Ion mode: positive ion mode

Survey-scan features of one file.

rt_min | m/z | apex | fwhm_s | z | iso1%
2.13 | 335.917 | 3.2e3 | 3 | 2 | 44
2.13 | 589.486 | 3.1e3 | 2 | 3 | 67
2.13 | 505.567 | 3.0e3 | 2 | - | -
2.14 | 453.556 | 8.5e3 | 2 | 3 | 78
2.14 | 289.153 | 4.1e3 | 2 | - | -
2.14 | 384.115 | 3.6e3 | 2 | - | -
2.14 | 368.853 | 3.1e3 | 3 | - | -
2.14 | 336.169 | 2.6e3 | 2 | - | -
2.15 | 397.220 | 1.4e4 | 2 | 3 | 59
2.15 | 493.920 | 9.3e3 | 2 | 3 | 133
2.15 | 595.322 | 4.8e3 | 2 | - | -
2.15 | 271.916 | 4.2e3 | 8 | - | -
2.15 | 258.133 | 3.8e3 | 6 | - | -
2.15 | 315.719 | 3.5e3 | 2 | - | -
2.15 | 575.293 | 3.4e3 | 3 | - | -
2.15 | 600.494 | 3.0e3 | 2 | - | -
2.15 | 255.000 | 2.5e3 | 5 | - | -
2.15 | 592.501 | 1.2e4 | 2 | 1 | 24
2.15 | 315.192 | 7.6e3 | 2 | 3 | 44
2.15 | 740.623 | 7.5e3 | 3 | 2 | 55
2.15 | 420.135 | 5.3e3 | 2 | - | -
2.15 | 740.370 | 5.2e3 | 2 | 2 | 140
2.15 | 823.297 | 4.8e3 | 2 | 1 | 33
2.15 | 325.670 | 4.7e3 | 3 | - | -
2.15 | 472.284 | 4.3e3 | 2 | 2 | 46
2.15 | 600.290 | 3.7e3 | 3 | - | -
2.15 | 423.504 | 3.3e3 | 2 | - | -
2.15 | 247.128 | 2.9e3 | 3 | - | -
2.15 | 750.104 | 2.6e3 | 3 | 2 | 56
2.15 | 575.491 | 2.4e3 | 3 | - | -
2.16 | 801.315 | 6.1e3 | 2 | - | -
2.16 | 390.171 | 5.5e3 | 2 | 2 | 36
2.16 | 236.070 | 4.9e3 | 3 | - | -
2.16 | 347.849 | 4.6e3 | 2 | 3 | 55
2.16 | 412.151 | 4.4e3 | 2 | - | -
2.16 | 423.790 | 3.8e3 | 3 | - | -
2.16 | 465.635 | 3.2e3 | 3 | 2 | 54
2.16 | 415.159 | 2.9e3 | 2 | - | -
2.16 | 423.932 | 2.9e3 | 3 | - | -
2.16 | 413.111 | 2.8e3 | 2 | - | -
2.16 | 285.750 | 2.7e3 | 2 | - | -
2.16 | 462.623 | 2.5e3 | 2 | 2 | 36
2.16 | 479.578 | 2.5e3 | 2 | 3 | 66
2.16 | 491.253 | 2.4e3 | 3 | - | -
2.16 | 593.099 | 1.1e4 | 3 | - | -
2.16 | 401.162 | 5.5e3 | 3 | - | -
2.16 | 593.300 | 5.4e3 | 3 | - | -
2.16 | 688.818 | 4.2e3 | 2 | 2 | 64
2.16 | 621.263 | 3.4e3 | 2 | - | -
2.16 | 330.109 | 3.1e3 | 2 | - | -
2.17 | 218.974 | 3.0e3 | 16 | - | -
2.17 | 513.849 | 5.0e3 | 2 | - | -
2.17 | 350.222 | 3.5e3 | 2 | 2 | 42
2.17 | 333.210 | 3.0e3 | 2 | - | -
2.18 | 422.052 | 1.4e4 | 2 | 3 | 93
2.18 | 633.322 | 1.3e4 | 3 | - | -
2.18 | 642.309 | 9.4e3 | 2 | - | -
2.18 | 507.062 | 7.0e3 | 3 | - | -
2.18 | 642.059 | 6.4e3 | 2 | 2 | 108
2.18 | 514.049 | 6.1e3 | 2 | - | -
2.18 | 267.169 | 5.8e3 | 3 | - | -
2.18 | 843.089 | 4.8e3 | 2 | 3 | 131
2.18 | 514.250 | 4.8e3 | 2 | - | -
2.18 | 473.274 | 4.7e3 | 3 | 2 | 48
2.18 | 315.850 | 3.9e3 | 2 | 3 | 48
2.18 | 642.811 | 3.3e3 | 3 | - | -
2.18 | 353.534 | 3.1e3 | 2 | 3 | 64
2.18 | 651.792 | 2.7e3 | 2 | - | -
2.18 | 528.240 | 8.5e3 | 2 | 2 | 49
2.18 | 305.520 | 5.4e3 | 2 | 3 | 46
2.18 | 365.146 | 5.0e3 | 2 | - | -
2.18 | 457.775 | 4.9e3 | 2 | 2 | 51
2.18 | 442.277 | 4.5e3 | 2 | - | -
2.18 | 550.223 | 4.3e3 | 2 | 2 | 50
2.18 | 539.227 | 4.2e3 | 2 | 2 | 46
2.18 | 388.222 | 3.8e3 | 2 | 2 | 49
2.18 | 236.992 | 3.4e3 | 3 | - | -
2.18 | 455.232 | 2.9e3 | 3 | 3 | 58
2.19 | 272.169 | 1.2e4 | 2 | - | -
2.19 | 547.211 | 6.5e3 | 2 | 2 | 57
2.19 | 380.635 | 1.5e4 | 3 | 2 | 35
2.19 | 497.747 | 3.8e3 | 2 | 2 | 56
2.19 | 463.581 | 3.0e3 | 2 | 3 | 71
2.19 | 403.717 | 2.7e3 | 2 | - | -
2.19 | 723.311 | 2.5e3 | 2 | - | -
2.19 | 399.610 | 2.4e3 | 2 | - | -
2.20 | 722.317 | 7.3e3 | 2 | - | -
2.20 | 464.213 | 6.5e3 | 2 | 1 | 20
2.20 | 185.128 | 5.4e3 | 1 | - | -
2.20 | 337.118 | 5.2e3 | 2 | - | -
2.20 | 635.284 | 4.6e3 | 1 | - | -
2.20 | 507.225 | 3.3e3 | 2 | - | -
2.20 | 372.649 | 3.0e3 | 2 | 2 | 47
2.20 | 416.154 | 1.2e4 | 2 | 2 | 38
2.20 | 331.508 | 8.5e3 | 2 | 3 | 72
2.20 | 793.347 | 5.9e3 | 2 | 1 | 34
2.20 | 496.757 | 4.7e3 | 2 | - | -
2.20 | 397.180 | 4.3e3 | 2 | - | -
2.20 | 201.042 | 4.1e3 | 1 | - | -
2.20 | 408.168 | 4.0e3 | 2 | 2 | 49
